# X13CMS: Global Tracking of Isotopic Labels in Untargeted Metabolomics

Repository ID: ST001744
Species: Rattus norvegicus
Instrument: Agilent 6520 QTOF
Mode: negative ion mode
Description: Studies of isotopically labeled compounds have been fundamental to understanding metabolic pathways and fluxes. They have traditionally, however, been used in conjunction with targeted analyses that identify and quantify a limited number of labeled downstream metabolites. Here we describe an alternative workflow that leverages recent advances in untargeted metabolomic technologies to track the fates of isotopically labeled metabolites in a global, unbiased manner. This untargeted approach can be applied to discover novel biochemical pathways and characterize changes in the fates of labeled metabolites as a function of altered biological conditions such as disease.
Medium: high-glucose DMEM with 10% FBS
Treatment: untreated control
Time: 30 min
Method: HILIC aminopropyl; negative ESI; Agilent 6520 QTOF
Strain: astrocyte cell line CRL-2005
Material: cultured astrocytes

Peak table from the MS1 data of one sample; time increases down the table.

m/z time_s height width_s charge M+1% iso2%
1208.026 964 5.3e3 89 1 48 -
1055.013 964 4.9e3 93 - - -
1330.019 964 4.9e3 99 - - -
1253.977 964 4.8e3 149 - - -
868.523 964 4.7e3 108 - - -
1266.498 964 4.0e3 43 - - -
1062.006 964 3.3e3 82 - - -
1273.000 964 3.1e3 41 - - -
1538.998 964 2.7e3 8 - - -
1196.005 964 5.4e3 117 - - -
1237.523 964 4.2e3 41 2 85 -
962.522 964 3.4e3 80 1 72 -
1307.999 964 3.2e3 75 - - -
1421.993 964 2.8e3 15 - - -
1178.517 964 2.5e3 12 - - -
1310.009 964 2.3e3 7 - - -
1375.981 965 3.6e3 134 - - -
1003.525 965 3.2e3 55 - - -
1377.991 965 3.1e3 36 - - -
1127.025 965 2.9e3 26 - - -
215.077 965 2.5e3 9 - - -
991.013 966 8.3e3 114 - - -
868.009 966 6.9e3 133 - - -
1207.530 966 4.9e3 87 - - -
1359.997 966 3.9e3 110 1 63 -
1523.997 966 2.9e3 78 - - -
1182.995 967 9.5e3 138 - - -
950.011 967 7.9e3 113 - - -
1155.528 967 4.0e3 86 - - -
1045.025 967 3.6e3 89 - - -
1388.987 967 3.4e3 119 - - -
1482.006 967 3.1e3 77 1 89 -
1466.004 967 2.7e3 38 - - -
1277.004 968 6.0e3 116 1 85 -
1148.998 968 5.8e3 132 1 46 -
937.491 968 4.7e3 154 - - -
1219.008 968 4.5e3 88 - - -
978.493 968 4.4e3 144 - - -
1167.016 968 4.1e3 106 - - -
1417.976 968 3.4e3 139 - - -
1500.997 968 2.8e3 37 - - -
1503.990 968 2.6e3 23 - - -
1336.437 968 2.3e3 7 - - -
1129.982 969 4.8e3 152 - - -
1184.504 969 4.5e3 114 - - -
1171.982 969 4.4e3 120 - - -
1257.991 969 2.9e3 86 - - -
1413.012 969 2.9e3 51 - - -
212.063 969 2.3e3 7 - - -
1593.994 969 2.3e3 7 - - -
826.022 970 1.2e4 120 - - -
785.005 970 8.3e3 139 - - -
977.991 970 8.0e3 145 - - -
1293.984 970 4.7e3 129 - - -
1265.494 970 3.6e3 55 - - -
1431.001 970 3.3e3 69 - - -
554.036 970 3.1e3 67 - - -
422.943 970 2.7e3 8 - - -
1347.464 970 2.5e3 10 - - -
1285.996 970 2.3e3 14 - - -
1019.993 971 8.8e3 157 - - -
1061.504 971 4.6e3 137 - - -
1101.496 971 4.6e3 144 - - -
1457.984 971 3.2e3 116 - - -
1484.002 971 2.8e3 21 - - -
1186.017 971 2.8e3 44 - - -
1347.480 971 2.8e3 13 - - -
1319.521 971 2.7e3 11 - - -
1448.989 971 2.6e3 34 - - -
799.036 972 7.9e3 133 - - -
1224.990 972 5.4e3 131 - - -
1441.993 972 3.7e3 109 - - -
1312.990 972 3.6e3 103 - - -
1391.007 972 2.7e3 59 - - -
1356.003 972 2.7e3 31 - - -
984.999 973 1.2e4 158 - - -
1236.012 973 7.1e3 102 - - -
827.522 973 4.1e3 111 - - -
1227.011 973 3.1e3 84 - - -
1403.001 973 3.1e3 53 - - -
1476.988 973 2.9e3 82 - - -
1495.008 973 2.5e3 42 - - -
1488.979 973 2.4e3 14 - - -
1248.023 974 6.6e3 84 - - -
1142.991 974 5.7e3 133 - - -
979.504 974 5.1e3 130 - - -
1394.990 974 3.4e3 83 - - -
1401.001 974 3.1e3 99 - - -
1265.652 974 2.5e3 20 - - -
1273.667 974 2.5e3 12 3 118 -
990.515 975 7.9e3 105 - - -
1346.994 975 5.6e3 120 - - -
1295.485 975 3.0e3 17 - - -
1239.007 975 3.0e3 74 - - -
1272.997 975 2.7e3 6 - - -
1449.989 975 2.6e3 6 - - -
1437.999 975 2.4e3 23 - - -
1059.991 976 7.9e3 136 - - -
950.524 976 5.5e3 99 - - -
1267.000 976 4.6e3 119 - - -
